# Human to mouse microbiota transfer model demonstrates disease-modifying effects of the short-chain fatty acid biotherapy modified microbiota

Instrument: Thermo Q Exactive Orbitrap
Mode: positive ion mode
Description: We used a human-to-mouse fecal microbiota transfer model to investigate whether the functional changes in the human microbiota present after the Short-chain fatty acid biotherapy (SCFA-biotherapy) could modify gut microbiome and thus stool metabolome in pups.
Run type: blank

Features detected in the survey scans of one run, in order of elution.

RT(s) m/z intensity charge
952 104.1072 1.1e5 -
953 438.7532 1.6e5 -
953 236.8676 9.3e4 -
953 227.1392 8.6e4 -
954 100.1123 1.9e5 -
954 183.0658 1.0e5 -
955 155.6034 9.8e4 -
956 256.1385 2.2e5 -
956 307.2136 1.1e5 -
957 205.1020 1.2e5 -
957 424.7756 8.2e4 -
958 165.0680 9.3e4 -
959 444.7968 1.9e5 -
959 284.8383 1.4e5 -
959 185.1289 8.3e4 -
960 202.1921 1.2e5 -
960 214.1191 1.1e5 -
960 340.2943 1.9e5 -
960 338.8069 1.9e5 -
960 398.3256 1.3e5 -
960 413.7916 1.1e5 -
960 536.6770 8.5e4 -
961 340.1929 1.2e5 -
961 115.1232 8.9e4 -
962 235.0811 9.4e4 -
966 321.0953 1.3e5 -
966 212.0624 1.2e5 -
966 454.7264 1.1e5 -
966 250.0377 9.0e4 -
966 265.1779 8.7e4 -
967 218.1870 9.2e4 -
967 221.1178 9.0e4 -
968 143.1547 2.3e5 -
968 493.2466 2.1e5 -
968 628.7342 1.1e5 -
969 582.7071 9.8e4 -
969 193.1345 9.8e4 -
969 129.1025 9.0e4 -
969 357.2837 8.8e4 -
970 212.1122 1.6e5 -
970 398.3255 1.2e5 -
970 113.0712 8.7e4 -
971 212.1294 1.8e5 -
971 120.0659 9.2e4 -
971 212.0566 8.6e4 -
972 247.1267 2.2e5 -
972 453.2783 1.3e5 -
972 340.7187 1.1e5 2
972 364.0053 1.0e5 -
972 728.6910 9.4e4 -
973 100.1123 1.7e5 -
973 706.7096 9.9e4 -
974 174.1607 9.2e4 -
974 212.1761 8.6e4 -
975 270.0833 1.9e5 -
976 744.6650 1.5e5 -
976 340.3160 1.5e5 -
976 155.1183 1.3e5 -
976 212.1230 1.0e5 -
976 294.2070 9.9e4 -
976 155.1295 9.0e4 -
976 142.0506 8.2e4 -
977 170.1041 1.4e5 -
977 420.7520 1.2e5 -
977 722.6824 9.5e4 -
977 679.4522 8.7e4 -
977 172.1701 8.3e4 -
977 293.1611 8.2e4 -
978 193.1425 2.5e5 -
978 544.7525 1.4e5 -
978 378.2154 1.1e5 -
979 328.0474 1.5e5 -
980 644.7081 2.0e5 -
980 340.8046 1.5e5 -
980 453.4101 1.3e5 -
980 498.7226 1.2e5 -
980 598.6826 1.0e5 -
980 150.0554 9.1e4 -
981 453.2782 1.3e5 -
981 265.8864 8.6e4 -
982 398.7691 2.6e5 -
982 606.7539 2.0e5 -
982 204.1246 1.2e5 -
982 340.7190 1.1e5 -
983 115.1232 9.6e4 -
983 776.6130 9.0e4 -
984 272.0967 1.4e5 -
984 611.7031 8.9e4 -
985 822.6384 1.2e5 -
985 302.5658 8.3e4 -
987 333.1469 2.9e5 -
987 421.1745 1.9e5 -
987 287.0018 1.6e5 -
987 129.1026 1.0e5 -
987 400.7662 9.8e4 -
987 235.9040 9.3e4 -
987 300.8119 3.3e5 -
987 318.8129 1.0e5 -
987 100.0245 8.5e4 -
988 412.1927 1.3e5 -
988 340.3293 1.3e5 -
988 101.9844 9.4e4 -
988 702.4966 8.8e4 -
988 761.6379 8.4e4 -
989 176.0934 1.5e5 -
989 141.0662 1.4e5 -
989 122.9458 1.4e5 -
989 277.0959 1.3e5 -
989 327.0512 1.2e5 -
989 273.0743 1.1e5 -
989 143.0113 8.3e4 -
990 139.9784 9.7e4 -
991 128.9539 1.1e5 -
992 288.0077 4.1e5 -
992 340.3035 2.7e5 -
992 760.6382 2.2e5 -
992 362.8130 2.1e5 -
992 176.8918 1.5e5 -
992 166.1079 9.6e4 -
992 277.0830 8.9e4 -
992 679.4518 8.6e4 -
993 112.8960 1.9e5 -
993 372.2503 1.6e5 -
993 122.0066 9.4e4 -
993 272.0966 8.5e4 -
993 107.0656 8.4e4 -
993 506.7975 8.3e4 -
994 200.9212 1.1e5 -
994 176.9023 9.9e4 -
994 132.0659 9.4e4 -
994 235.9038 8.9e4 -
995 476.7449 3.2e5 -
995 422.8150 1.8e5 -
995 662.6818 1.4e5 -
995 454.7263 1.3e5 -
995 562.7256 1.2e5 -
995 462.3511 1.1e5 -
995 244.8842 8.6e4 -
996 278.8303 3.8e5 -
996 218.8666 3.1e5 -
996 578.6995 9.7e4 -
996 203.1074 9.4e4 -
996 680.6562 8.7e4 -
997 196.8756 2.5e5 -
997 522.7718 1.9e5 -
997 140.9179 1.6e5 -
997 171.0918 1.2e5 -
997 340.7191 1.0e5 -
997 174.1130 9.4e4 -
997 740.6535 9.4e4 -
998 622.7292 3.5e5 -
998 316.7862 3.3e5 -
998 640.7000 2.0e5 -
998 238.8762 1.8e5 -
998 176.8600 1.7e5 -
998 472.3229 1.1e5 -
999 300.7067 1.8e5 -
999 960.5476 9.4e4 -
999 198.1860 9.1e4 -
999 846.6175 8.4e4 -
999 438.7888 3.7e5 -
999 180.8720 3.6e5 -
999 152.9204 2.8e5 -
999 354.7808 2.2e5 -
999 370.7545 1.9e5 -
999 478.7432 1.5e5 -
999 860.5940 1.5e5 -
999 776.6117 1.3e5 -
999 611.7026 1.0e5 -
999 172.0973 8.4e4 -
999 221.1178 8.2e4 -
1000 170.0882 3.1e5 -
1000 414.7401 2.5e5 -
1000 718.4712 2.5e5 -
1000 235.1182 9.6e4 -
1000 176.8965 9.2e4 -
1000 105.9540 9.2e4 -
1000 240.1324 8.5e4 -
1001 638.7018 2.9e5 -
1001 492.3031 2.5e5 -
1001 372.7514 9.8e4 -
1001 202.8927 8.7e4 -
1002 576.7004 2.0e5 -
1002 838.6133 1.1e5 -
1002 782.6174 1.1e5 -
1002 154.9184 8.9e4 -
1003 378.7863 3.0e5 -
1003 378.2155 1.5e5 -
1003 372.7801 1.2e5 -
1003 661.6817 9.0e4 -
1003 679.5726 8.9e4 -
1004 676.6562 1.8e5 -
1004 400.7670 1.1e5 -
1004 114.8932 1.1e5 -
1004 598.6835 8.3e4 -
1005 460.7715 3.1e5 -
1005 340.8298 2.5e5 -
1005 360.7401 1.2e5 -
1005 145.0976 1.1e5 -
1005 524.7702 9.4e4 -
1005 238.1444 9.1e4 -
1005 470.7019 8.2e4 -
1006 560.7264 2.1e5 -
1006 126.0777 1.4e5 -
1006 762.6374 1.3e5 -
1006 151.6260 1.2e5 -
1007 234.8409 3.9e5 -
1007 322.8585 2.4e5 -
1007 540.7440 1.1e5 -
1007 678.6556 1.0e5 -
1007 682.5201 9.6e4 -
1007 332.2583 9.4e4 -
1007 944.5743 9.0e4 -
1008 332.7894 3.9e5 -
1008 538.7450 2.1e5 -
1008 624.7256 1.6e5 -
1008 245.9787 1.5e5 -
1008 578.6991 8.6e4 -
1009 416.7387 1.2e5 -
1009 719.4691 1.2e5 -
1009 729.6391 1.1e5 -
1009 702.4964 1.0e5 -
1009 302.5655 9.5e4 -
1010 212.1291 1.8e5 -
1010 236.8657 1.2e5 -
1011 265.1318 3.5e5 -
1011 332.1631 3.3e5 -
1011 212.1169 2.0e5 -
1011 440.7877 1.6e5 -
1011 176.8919 1.5e5 -
1011 456.3523 1.2e5 -
1011 798.5958 9.9e4 -
1011 204.0064 9.4e4 -
1011 180.1030 9.0e4 -
1011 94.9362 8.4e4 -
1012 738.6573 1.5e5 -
1012 218.1870 1.0e5 -
1012 357.2835 8.9e4 -
1012 462.7697 1.3e5 -
1012 436.7271 1.2e5 -
1012 860.5928 1.1e5 -
1012 215.1758 1.1e5 -
1012 227.1993 8.8e4 -
1013 722.6834 1.2e5 -
1013 114.1280 9.4e4 -
1014 252.8421 2.0e5 -
1014 100.1123 1.9e5 -
1014 453.4101 1.4e5 -
1014 370.2315 1.0e5 -
1015 137.9802 3.1e5 -
1015 262.8564 1.1e5 -
1015 201.1319 1.0e5 -
1015 162.9065 8.7e4 -
1016 360.2387 3.5e5 -
1016 334.7884 1.4e5 -
1016 170.0817 8.7e4 -
1017 333.1662 1.0e5 -
1017 178.1065 8.4e4 -
1018 536.6762 1.3e5 -
1018 456.7250 1.1e5 -
1018 236.1763 8.5e4 -
1019 114.9297 1.0e5 -
1019 598.6873 1.0e5 -
1019 746.6645 9.9e4 -
1019 160.1814 8.7e4 -
1020 660.6833 2.6e5 -
1021 340.3159 1.4e5 -
1023 290.0049 9.4e4 -
1023 252.1593 9.0e4 -
1023 498.4023 8.3e4 -
1024 232.1524 1.6e5 -
1024 299.7130 9.1e4 -
1024 679.4518 8.7e4 -
1024 100.0246 8.2e4 -
1025 340.2044 1.5e5 -
1025 340.3293 1.5e5 -
1025 636.6285 8.9e4 -
1025 413.7919 9.7e4 -
1025 174.1130 9.2e4 -
1025 193.1343 8.9e4 -
1025 343.1547 8.8e4 -
1026 212.1123 1.5e5 -
1026 340.1794 1.3e5 -
1027 340.2265 2.5e5 -
1027 111.0395 8.6e4 -
1029 149.1177 1.1e5 -
1030 462.8513 9.7e4 -
1030 844.6196 9.6e4 -
1031 161.0796 1.8e5 -
1031 340.8049 1.4e5 -
1031 357.2835 9.6e4 -
1032 398.7636 1.7e5 -
1032 247.1291 1.1e5 -
1032 228.1235 8.3e4 -
1033 453.4105 1.3e5 -
1033 212.1352 1.2e5 -
1034 462.3508 9.7e4 -
1035 340.3034 2.7e5 -
1035 307.2135 1.1e5 -
1035 398.3250 1.1e5 -
1035 158.0972 1.0e5 -
1035 164.0923 8.8e4 -
1036 520.7006 1.6e5 -
1036 420.7519 1.2e5 -
1036 212.0686 1.1e5 -
1036 117.0661 8.3e4 -
1037 338.8072 1.7e5 -
1037 146.0928 1.3e5 -
1037 147.1689 1.1e5 -
1037 407.2320 9.6e4 -
1037 453.2924 9.0e4 -
1038 382.7940 1.6e5 -
1038 340.7189 1.1e5 -
1038 270.0836 8.9e4 -
1039 646.7044 8.3e4 -
1039 227.1994 9.7e4 -
1040 227.1528 9.6e4 -
1043 590.7798 1.0e5 -
1043 440.7517 9.9e4 -
1043 212.1123 9.7e4 -
1043 165.0680 9.7e4 -
1044 316.8150 3.5e5 -
1044 343.1876 3.2e5 -
1044 628.7342 1.2e5 -
1045 340.3291 1.9e5 -
1046 504.7268 1.6e5 -
1046 150.0271 1.2e5 -
1047 382.7896 1.5e5 -
1047 118.1229 1.1e5 -
1049 356.8066 1.5e5 -
1049 422.7793 1.4e5 -
1049 212.0574 1.3e5 -
1049 728.6895 8.8e4 -
1050 202.8928 9.4e4 -
1052 322.8331 1.3e5 -
1053 100.1123 1.8e5 -
1053 610.6908 1.1e5 -
1053 218.0431 1.0e5 -
1053 348.2579 8.3e4 -
1054 266.8660 3.8e5 -
1054 344.1908 8.9e4 -
1055 265.1775 8.3e4 -
1056 612.7591 1.0e5 -
1057 406.8056 1.3e5 -
1057 272.1722 1.3e5 -
1058 340.7192 1.0e5 -
1058 482.7369 9.0e4 -
1058 206.1041 1.6e5 -
1058 258.8850 1.2e5 -
1058 328.8664 1.2e5 -
1058 219.9302 8.6e4 -
1059 324.8590 1.9e5 -
1060 340.1921 1.8e5 -
1060 340.3161 1.4e5 -
1060 212.0623 1.3e5 -
1060 466.7639 1.2e5 -
1060 488.7519 1.2e5 -
1060 212.1230 1.2e5 -
1060 343.1550 8.9e4 -
1061 300.8409 3.4e5 -
1061 306.8588 1.3e5 -
1062 366.8150 1.3e5 -
1062 350.8479 1.0e5 -
1062 201.1319 9.6e4 -
1063 250.8924 3.3e5 -
1063 227.1392 9.8e4 -
1063 453.2393 9.7e4 -
1064 187.1450 8.8e4 -
1066 334.8739 8.4e4 -
1067 312.8927 8.9e4 -
1069 184.9207 3.9e5 -
1069 472.7773 1.1e5 -
1070 166.0649 1.3e5 -
1070 212.1760 9.5e4 -
1070 202.1921 8.2e4 -
1071 390.8308 1.5e5 -
1071 252.8713 1.2e5 -
1072 209.0693 1.8e5 -
1072 453.2783 1.5e5 -
1072 163.1333 8.6e4 -
1073 340.3273 1.9e5 -
1073 227.1526 1.2e5 -
1073 456.8047 1.0e5 -
1073 247.1275 9.8e4 -
1074 279.1594 2.2e5 -
1075 318.8435 1.4e5 -
1075 178.1066 8.7e4 -
1075 142.0511 8.6e4 -
1076 212.1291 1.8e5 -
1076 172.1166 1.7e5 -
1076 340.1813 1.2e5 -
1076 276.8869 9.7e4 -
1076 453.2927 8.6e4 -
1076 360.1823 8.3e4 -
1077 340.2942 1.7e5 -
1077 290.8850 1.3e5 -
1077 350.8398 1.1e5 -
1078 374.8573 1.4e5 -
1078 450.7891 1.4e5 -
1078 274.9108 1.3e5 -
